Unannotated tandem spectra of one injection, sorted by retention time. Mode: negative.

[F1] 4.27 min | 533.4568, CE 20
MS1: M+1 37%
279.2685 6
289.7295 5
392.4159 3
433.4351 4
447.4207 6
449.4384 13
460.4709 4
487.4587 4
489.4667 68
489.5001 26
490.4763 29
491.4562 4
533.4623 100

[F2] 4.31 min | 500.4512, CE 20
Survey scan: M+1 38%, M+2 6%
120.0862 1
209.0593 3
209.2429 1
210.0708 2
380.3893 12
380.4072 5
381.3935 5
491.7192 1
500.4520 100

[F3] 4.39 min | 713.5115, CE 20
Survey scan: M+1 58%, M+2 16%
244.1896 4
255.2370 4
279.2357 100
280.2165 6
280.2367 22
281.2489 59
282.2506 10
283.2663 31
284.2663 9
451.2875 5
452.2879 3
713.5152 24

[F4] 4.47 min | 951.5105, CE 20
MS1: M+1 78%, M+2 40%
338.2555 11
497.1684 5
524.1809 7
540.1716 25
541.1723 6
551.2090 4
553.1702 6
554.1883 8
555.1915 33
556.1880 20
557.2049 3
597.1955 3
626.2094 16
627.2075 6
628.2187 5
905.4932 6
906.5116 4
951.5103 100

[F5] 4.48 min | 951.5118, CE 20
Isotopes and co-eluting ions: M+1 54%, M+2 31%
497.1941 3
540.1661 17
541.1751 8
542.1857 5
551.1855 8
554.1796 9
555.1895 54
555.6870 6
556.1866 21
557.1890 10
558.6652 7
626.1988 15
627.1959 10
628.2181 4
905.5163 7
906.5065 8
907.5057 8
951.5098 100

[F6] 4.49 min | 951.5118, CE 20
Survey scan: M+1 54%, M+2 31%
540.1429 13
540.1705 9
541.1793 11
550.1919 4
551.1811 5
554.1838 7
555.1864 40
556.1995 24
557.2057 5
569.2142 5
596.1978 4
597.1655 7
626.2032 9
627.2104 7
628.2241 9
905.5035 12
906.5117 8
951.5124 100

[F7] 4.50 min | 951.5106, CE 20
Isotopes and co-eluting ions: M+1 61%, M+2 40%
540.1757 18
541.1632 8
554.1693 8
555.1724 24
555.2031 12
555.3188 6
556.1861 18
557.1846 12
568.1760 6
594.1652 3
626.2085 8
627.2028 6
628.2164 4
905.4886 5
905.5329 4
906.5188 9
907.5125 12
951.5153 100

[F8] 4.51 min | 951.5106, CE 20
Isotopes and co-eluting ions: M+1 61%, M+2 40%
482.1496 3
540.1516 4
541.1617 5
542.1977 3
551.1972 5
554.1401 3
554.1870 13
555.1833 33
556.1970 11
557.2112 8
571.2206 3
616.2092 3
626.1856 3
626.2320 9
627.2116 10
628.2110 7
906.5093 12
951.5144 100

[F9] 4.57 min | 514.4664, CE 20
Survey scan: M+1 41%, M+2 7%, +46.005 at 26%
222.8274 3
313.1062 2
320.7151 2
376.4036 3
394.4096 31
395.4069 8
396.4154 5
514.4705 100

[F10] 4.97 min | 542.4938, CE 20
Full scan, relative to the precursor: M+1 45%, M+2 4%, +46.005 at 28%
125.0228 24
167.0330 2
228.8690 1
405.4192 3
419.3879 6
422.4386 16
423.4294 5
424.4481 1
542.4948 100

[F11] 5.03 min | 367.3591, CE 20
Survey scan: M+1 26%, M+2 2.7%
271.0326 70
317.0919 100

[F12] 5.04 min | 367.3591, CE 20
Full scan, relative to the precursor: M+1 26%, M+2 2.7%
223.5921 91
224.4879 91
225.2962 100

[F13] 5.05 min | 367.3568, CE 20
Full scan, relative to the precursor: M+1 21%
126.8741 3
224.7891 8
308.3212 7
367.3573 100

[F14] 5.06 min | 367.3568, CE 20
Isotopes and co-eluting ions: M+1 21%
241.9870 10
367.3622 100

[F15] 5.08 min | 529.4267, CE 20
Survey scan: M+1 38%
105.0334 10
133.0270 5
133.0386 7
151.0252 23
151.0401 55
152.0388 4
395.3868 79
396.3933 29
398.8555 7
487.4529 3
529.4321 100

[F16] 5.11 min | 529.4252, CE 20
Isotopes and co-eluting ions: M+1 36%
133.0289 3
151.0371 14
152.9396 2
395.3889 59
396.3628 5
396.3875 25
529.4305 100

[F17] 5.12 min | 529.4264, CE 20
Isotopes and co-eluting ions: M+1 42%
105.0376 10
136.0325 3
151.0420 25
152.0446 4
392.3820 5
395.3886 77
396.3922 21
529.4250 100

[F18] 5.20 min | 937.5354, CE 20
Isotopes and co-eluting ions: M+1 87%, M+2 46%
517.4272 3
524.6898 3
526.1902 11
527.1943 4
540.1854 2
540.2139 4
541.1924 9
541.2236 10
542.2077 13
543.2262 4
609.7281 2
612.2122 3
613.2221 4
816.5229 3
891.5347 8
892.5273 2
893.5345 3
937.5415 100

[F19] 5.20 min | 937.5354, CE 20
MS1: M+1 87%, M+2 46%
275.9485 2
483.2035 2
526.1951 8
527.1841 4
540.2067 7
540.3502 4
541.2059 28
542.2076 17
543.2162 5
563.2000 3
612.2298 5
613.2371 7
891.5271 9
892.5449 7
893.5266 5
893.6491 3
935.5084 3
937.5370 100

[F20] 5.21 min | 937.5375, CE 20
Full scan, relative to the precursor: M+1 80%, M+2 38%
287.2829 3
526.1860 8
527.1777 2
527.2076 2
538.2231 2
539.2036 1
540.2171 6
541.2081 34
542.2101 15
543.2154 4
595.2133 2
612.2244 3
613.2012 2
613.2391 4
891.5361 7
892.5306 5
893.5349 4
937.5364 100

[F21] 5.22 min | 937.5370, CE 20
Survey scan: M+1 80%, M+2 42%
526.1891 13
527.1917 12
528.1790 2
536.2065 1
540.2123 6
541.2134 33
542.2151 16
543.2118 8
581.2388 2
612.2203 3
613.2243 7
614.2349 3
880.5167 1
891.5373 14
892.5344 6
893.5388 4
921.4714 1
937.5413 100

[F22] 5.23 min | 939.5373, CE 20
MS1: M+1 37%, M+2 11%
526.1895 7
527.1938 10
537.2189 6
539.1993 3
541.2147 22
542.2098 23
543.2068 13
544.2042 4
612.2202 5
613.2311 9
614.2324 4
615.2575 4
891.5417 3
892.5256 7
893.5453 7
894.5293 3
937.5369 48
939.5408 100

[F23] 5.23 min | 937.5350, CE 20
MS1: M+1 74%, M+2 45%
481.1649 1
483.1986 2
509.1895 1
526.1843 9
527.1937 4
528.1898 1
537.2159 1
540.2032 7
541.2108 27
542.2115 12
543.2100 4
612.2239 3
613.2333 6
614.2338 4
891.5236 11
892.5353 6
893.5308 3
937.5347 100

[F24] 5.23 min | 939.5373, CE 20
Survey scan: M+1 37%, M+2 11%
526.1807 7
526.2033 5
527.1957 12
528.1978 5
540.1976 7
540.2267 7
541.2107 24
542.2117 25
543.2037 13
564.1817 4
613.2300 4
614.2283 8
615.2338 5
891.5327 5
892.5340 10
893.5488 6
937.5389 44
939.5352 100

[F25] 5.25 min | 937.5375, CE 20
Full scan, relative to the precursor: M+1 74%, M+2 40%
526.1796 9
527.1968 8
528.1878 3
539.1960 3
540.2059 8
541.2093 32
542.2136 17
543.2015 4
563.1730 1
612.2175 5
613.2093 2
613.2370 3
614.2369 2
891.5242 9
892.5393 6
893.5300 3
937.5366 100

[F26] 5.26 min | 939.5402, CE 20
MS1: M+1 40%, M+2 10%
482.1940 3
526.1887 14
527.1891 13
528.1647 3
528.1928 4
540.2070 7
541.2131 34
542.2106 25
543.2185 16
544.2171 6
613.2244 6
614.2368 7
821.4730 3
891.5190 4
892.5363 6
893.5131 10
937.5358 44
939.5413 100

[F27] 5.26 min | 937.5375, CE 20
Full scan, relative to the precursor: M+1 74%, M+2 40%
483.2117 1
526.1871 10
527.1858 6
528.1884 2
539.2004 2
540.2003 9
541.2111 30
542.2130 11
543.2172 3
612.2067 5
613.2339 4
614.2436 3
891.5315 9
892.5258 6
893.5272 5
937.5356 100

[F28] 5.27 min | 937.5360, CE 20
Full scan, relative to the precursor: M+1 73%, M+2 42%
481.4868 2
526.1856 11
527.1490 6
527.2056 4
528.1723 2
537.2008 3
540.2018 12
541.2086 32
542.2111 18
543.2177 6
612.2246 5
613.2309 4
614.2303 8
891.5098 8
891.6270 2
892.5469 6
893.5343 3
937.5364 100

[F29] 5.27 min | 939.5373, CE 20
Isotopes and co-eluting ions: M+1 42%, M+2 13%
526.1814 4
527.1800 6
527.2107 4
528.1859 7
540.2045 8
541.2091 28
542.2100 25
543.2200 16
544.2059 4
612.3384 5
613.2020 10
614.2036 3
615.1771 5
891.5173 5
892.5225 10
893.5317 10
937.5357 59
939.5410 100

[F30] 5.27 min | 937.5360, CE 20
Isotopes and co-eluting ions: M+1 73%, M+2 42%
526.1832 7
527.1896 8
536.1951 2
539.1938 1
540.1953 5
541.2115 28
542.1566 1
542.2120 12
543.2173 5
612.2107 2
613.2133 7
614.2313 2
615.2172 1
617.5135 1
891.5266 7
892.5388 5
893.5120 4
937.5320 100

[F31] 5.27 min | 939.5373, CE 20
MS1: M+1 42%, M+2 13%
526.1600 7
526.1911 15
527.1630 5
527.1915 10
540.1804 5
540.2150 6
541.2054 34
542.2107 33
543.2051 17
583.2174 4
612.2219 5
613.2382 4
614.2405 13
892.5234 6
893.5324 10
895.1827 5
937.5385 50
939.5373 100

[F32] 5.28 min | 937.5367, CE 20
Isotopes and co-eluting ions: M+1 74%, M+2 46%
526.1797 8
526.2029 5
527.1848 4
539.1915 2
540.1962 10
541.2065 21
541.4437 2
542.2164 9
543.2141 3
595.2311 1
612.2275 4
613.2515 4
613.3998 2
614.2356 1
891.5323 6
892.5417 8
893.5367 4
937.5364 100

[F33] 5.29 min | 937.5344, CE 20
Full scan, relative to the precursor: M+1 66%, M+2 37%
526.1936 10
527.1920 10
539.1734 3
540.2093 4
541.2096 29
542.2173 11
543.2121 4
581.1069 2
583.1967 2
595.2342 2
612.2236 3
613.2163 2
614.2156 3
878.6381 2
891.5267 7
892.5418 7
893.5193 3
937.5359 100

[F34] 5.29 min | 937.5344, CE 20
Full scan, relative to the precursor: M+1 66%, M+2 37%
509.2036 3
526.1934 8
527.1807 4
539.1971 2
540.1981 6
541.2133 25
541.3643 2
542.2128 11
543.2056 3
564.1991 2
595.2010 1
612.2073 5
613.2203 8
891.5276 5
892.5381 6
893.5278 2
905.0120 4
937.5347 100

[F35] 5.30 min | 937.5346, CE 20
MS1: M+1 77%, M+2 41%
114.9366 6
483.2124 2
526.1925 13
527.1835 8
539.1809 2
540.2124 6
541.2087 35
542.2202 15
543.1926 10
543.2316 3
598.2436 2
612.2237 6
613.2408 2
614.2274 3
756.4559 2
891.5440 5
892.5503 4
937.5389 100

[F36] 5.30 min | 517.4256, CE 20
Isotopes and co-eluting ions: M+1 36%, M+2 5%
151.0028 3
431.4210 3
433.3970 2
433.4193 3
434.4088 5
473.4341 54
473.9082 3
474.4389 12
475.4315 3
476.4700 3
499.4402 2
500.4210 2
517.4286 100

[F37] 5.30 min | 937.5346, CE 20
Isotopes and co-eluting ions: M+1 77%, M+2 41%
355.9999 2
526.1833 17
527.1771 3
527.2100 3
528.1872 2
539.1909 3
540.2068 14
541.2151 28
542.2108 10
543.2231 2
563.1708 2
612.2307 7
613.2273 3
614.2511 2
891.4994 2
891.5586 2
892.5338 6
937.5292 100

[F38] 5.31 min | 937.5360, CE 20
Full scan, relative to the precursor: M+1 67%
261.8960 4
526.1872 14
527.1772 3
527.2073 2
527.3689 2
528.1897 17
529.1886 2
540.1927 3
540.2911 2
541.2084 25
542.2108 9
548.1556 4
612.2220 4
613.2061 2
891.5248 5
892.5553 14
893.5240 7
937.5372 100

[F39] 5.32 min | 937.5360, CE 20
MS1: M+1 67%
238.0315 2
467.1665 2
495.2649 4
526.1945 6
527.1904 4
540.1959 5
540.2540 3
541.2084 31
542.2153 11
563.1922 7
612.2189 4
613.2190 24
614.2410 11
618.3608 3
891.4991 5
891.5479 6
892.5029 8
937.5403 100

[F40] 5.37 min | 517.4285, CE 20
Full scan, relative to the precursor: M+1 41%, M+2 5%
125.0223 3
180.8427 2
431.4402 2
433.3861 5
473.4378 55
474.4516 27
502.2947 2
502.4708 4
517.4305 100

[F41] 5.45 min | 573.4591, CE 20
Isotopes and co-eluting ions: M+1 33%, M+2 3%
117.0902 6
125.0261 100
125.0372 16
126.0297 17
149.0131 5
167.0325 5
193.0226 7
202.2094 4
203.2450 5
277.3477 8
287.6985 7
447.4189 41
448.4101 9
448.7164 6
448.7820 5
451.4716 9
455.4591 12
542.7814 4

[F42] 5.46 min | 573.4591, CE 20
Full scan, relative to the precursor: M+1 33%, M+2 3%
110.9101 5
125.0229 100
126.0338 63
127.0215 5
167.0334 24
304.8560 10
320.7305 4
359.9086 5
409.3151 4
447.4274 15
450.4730 6
502.4948 8
571.5206 15
573.4573 36

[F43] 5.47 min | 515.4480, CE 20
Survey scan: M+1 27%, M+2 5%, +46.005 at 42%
109.0372 12
395.3898 100
395.4256 24
396.3811 48
397.3918 10
491.3820 10

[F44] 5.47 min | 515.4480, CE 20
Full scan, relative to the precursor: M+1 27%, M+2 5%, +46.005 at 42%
115.0603 10
116.1048 10
395.3856 100
396.3928 32
397.3978 59

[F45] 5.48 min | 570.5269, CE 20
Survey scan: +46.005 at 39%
106.0428 3
121.0275 2
124.8793 2
125.0249 26
138.8805 2
149.0264 2
447.4310 10
450.4667 42
451.4352 4
451.4989 1
555.4492 2
570.5314 100

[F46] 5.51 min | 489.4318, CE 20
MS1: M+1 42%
445.4436 100
446.4436 37
447.4255 23
447.8175 5
448.4200 10
450.4357 7
489.4279 39

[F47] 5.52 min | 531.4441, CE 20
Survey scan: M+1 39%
125.0240 3
126.0234 2
437.8694 4
445.4291 3
447.4293 6
487.4578 51
488.4531 19
488.4879 4
488.9890 3
489.4610 3
513.4266 2
514.4533 2
523.3176 4
531.4414 100

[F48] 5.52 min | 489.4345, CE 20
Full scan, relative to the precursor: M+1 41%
445.4438 100
446.4409 34
447.4198 13
447.4525 6
448.4193 9
489.4336 34

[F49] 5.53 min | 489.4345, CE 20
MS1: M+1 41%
444.8811 4
445.4418 100
446.4454 36
447.3958 4
447.4404 16
448.4200 6
489.4281 24

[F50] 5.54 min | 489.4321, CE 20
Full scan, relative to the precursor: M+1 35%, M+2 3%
445.4432 100
446.4406 37
447.4157 13
447.4394 16
448.4288 9

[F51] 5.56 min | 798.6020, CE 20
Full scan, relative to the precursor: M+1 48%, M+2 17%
196.0312 5
279.2340 100
280.2357 22
281.2597 7
339.3291 49
340.3263 7
340.3448 5
537.3781 5
798.5927 54

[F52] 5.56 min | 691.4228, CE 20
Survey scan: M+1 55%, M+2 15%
100.9232 12
100.9351 23
160.8342 26
160.8480 43
162.8365 38
199.0688 14
241.8994 18
277.2150 100
278.2181 21
279.2258 42
281.2388 14
560.1511 15

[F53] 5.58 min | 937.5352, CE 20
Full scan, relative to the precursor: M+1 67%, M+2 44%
436.6933 2
467.1707 3
468.1657 2
526.1656 4
526.1992 3
527.1631 2
527.1959 4
540.1905 2
541.2098 23
542.2230 8
543.2128 4
612.2098 7
613.2183 3
613.2578 2
614.2627 4
629.2771 2
892.5105 4
937.5358 100

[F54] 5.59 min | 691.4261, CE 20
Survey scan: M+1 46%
100.9336 40
160.8362 46
160.8485 24
162.8379 100
236.0685 30
250.8096 15
277.2122 27
279.2256 13
413.2183 44
480.9471 26
584.3647 13
601.4572 15
603.4176 16
679.4611 12

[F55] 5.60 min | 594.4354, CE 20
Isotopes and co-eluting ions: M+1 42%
486.9007 7
487.4451 8
531.4431 100
533.4824 13

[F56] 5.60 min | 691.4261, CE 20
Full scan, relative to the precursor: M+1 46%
100.9313 84
152.9946 17
159.9778 19
160.8405 100
162.8010 42
218.9173 84
235.1432 20
279.2292 35
280.2338 67
282.7289 23
303.7982 32
415.2058 20
531.4427 31

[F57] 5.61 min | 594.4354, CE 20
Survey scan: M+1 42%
487.4600 27
488.4467 11
490.4729 31
531.4467 100
531.6218 11
532.4023 22
532.4542 41
532.5609 11
554.4716 13

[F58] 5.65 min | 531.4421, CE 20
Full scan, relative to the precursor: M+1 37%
122.0358 1
125.0203 1
445.4429 3
446.4412 2
447.4117 7
448.4329 4
487.4518 38
488.4548 14
489.4641 4
513.4418 1
531.4409 100

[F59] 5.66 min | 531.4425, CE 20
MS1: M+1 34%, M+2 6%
122.0328 1
445.0551 3
445.4463 3
446.4481 1
447.4133 6
448.4384 2
487.4501 35
488.4411 7
488.4591 17
489.4610 5
513.4469 2
514.4299 6
531.4442 100

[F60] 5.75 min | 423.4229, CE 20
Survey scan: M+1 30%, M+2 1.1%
188.8245 3
423.4220 100

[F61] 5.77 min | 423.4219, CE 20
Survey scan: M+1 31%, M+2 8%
103.8494 3
123.8706 2
189.8714 2
234.9035 3
384.9491 2
423.4239 100

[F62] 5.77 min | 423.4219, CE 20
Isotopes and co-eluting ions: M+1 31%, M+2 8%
247.2344 2
346.3971 2
406.4190 2
423.4241 100

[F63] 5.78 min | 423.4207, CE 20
111.0818 3
423.4172 100

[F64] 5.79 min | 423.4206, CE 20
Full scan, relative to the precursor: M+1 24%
225.8729 6
389.3288 5
390.8087 4
423.4166 100

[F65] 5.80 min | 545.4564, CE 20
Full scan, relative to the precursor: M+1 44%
108.0231 2
125.0244 1
459.4665 2
461.4419 11
501.4685 48
502.4706 20
503.4818 2
527.4511 2
529.4314 3
545.4623 100

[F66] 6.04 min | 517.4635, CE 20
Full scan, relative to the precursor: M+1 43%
473.4730 100
474.4766 35
475.4588 38
476.4609 11
517.4664 39

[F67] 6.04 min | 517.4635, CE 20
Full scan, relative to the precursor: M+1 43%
473.4732 100
474.4755 46
475.4572 31
476.4638 9
517.4621 33

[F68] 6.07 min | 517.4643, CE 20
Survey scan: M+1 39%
473.4717 100
474.4753 30
475.4596 36
476.4596 8
517.4642 38

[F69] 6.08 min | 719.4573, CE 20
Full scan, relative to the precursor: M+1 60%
100.9365 27
158.9763 100
160.8409 39
160.8510 83
162.8419 64
176.9496 66
243.0250 23
635.3829 27
671.4214 45

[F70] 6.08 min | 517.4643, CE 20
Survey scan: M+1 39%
473.4724 100
474.4725 50
475.4637 38
476.4490 10
517.4634 36

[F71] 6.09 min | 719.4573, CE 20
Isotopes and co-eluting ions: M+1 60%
158.9765 28
160.8406 100
162.8363 77
177.0606 10
636.4462 10
685.2911 9

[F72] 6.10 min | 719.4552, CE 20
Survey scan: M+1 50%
100.9334 24
100.9436 24
109.9088 32
158.9715 72
160.8412 100

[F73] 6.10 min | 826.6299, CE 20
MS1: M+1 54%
279.2360 100
279.3203 18
280.2439 13
281.2452 5
367.3549 19
367.3710 12
368.3635 6
564.4151 3
826.6359 72

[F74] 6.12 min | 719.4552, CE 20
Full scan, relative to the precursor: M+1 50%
158.9724 16
160.8337 8
160.8440 13
162.8352 100

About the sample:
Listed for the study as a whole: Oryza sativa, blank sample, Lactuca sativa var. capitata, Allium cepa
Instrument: Waters Xevo G2 Q-Tof
This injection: organism: Glehnia littoralis; tissue: flower bud, flower
Study: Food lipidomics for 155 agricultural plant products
